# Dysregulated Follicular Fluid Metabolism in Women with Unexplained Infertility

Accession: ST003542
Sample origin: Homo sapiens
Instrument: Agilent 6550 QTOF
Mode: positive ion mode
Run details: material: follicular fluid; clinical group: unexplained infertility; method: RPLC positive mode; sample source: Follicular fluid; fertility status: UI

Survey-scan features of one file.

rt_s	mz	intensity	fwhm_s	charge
156	271.1630	1.5e3	65	-
156	256.2596	1.2e3	83	-
156	219.1031	1.0e3	47	-
156	172.1657	9.6e2	90	-
156	209.0270	9.2e2	49	-
156	193.0855	7.9e2	52	-
156	208.9522	6.3e2	59	-
156	253.1530	5.8e2	25	-
156	134.8838	4.8e2	65	-
161	118.1206	1.1e4	52	-
161	181.0936	6.0e3	72	-
161	251.1655	1.6e3	43	-
161	100.1104	1.6e3	55	-
161	218.0198	1.4e3	211	-
161	219.1067	1.0e3	79	-
161	274.9793	8.3e2	138	-
161	274.2098	7.7e2	58	-
161	246.0947	5.1e2	26	-
165	143.1153	1.1e4	46	-
165	257.0403	2.6e3	171	-
165	310.7556	6.3e2	104	-
165	192.8419	6.1e2	91	-
169	119.5661	1.5e3	156	-
169	156.9759	6.7e2	147	-
169	182.9828	5.1e2	14	-
169	233.1141	4.6e2	17	-
173	105.0353	5.0e3	46	-
173	119.1235	1.1e3	52	-
173	216.9660	7.3e2	24	-
173	179.9884	4.7e2	24	-
173	164.1033	4.2e2	37	-
176	145.9634	6.3e2	43	-
176	118.9935	5.7e2	26	-
179	275.1060	2.1e3	103	-
179	366.7156	9.5e2	107	-
179	182.0965	9.4e2	58	-
179	112.1104	6.7e2	39	-
179	127.1104	4.6e2	26	-
182	138.0889	3.4e3	121	-
182	169.0320	7.0e2	51	-
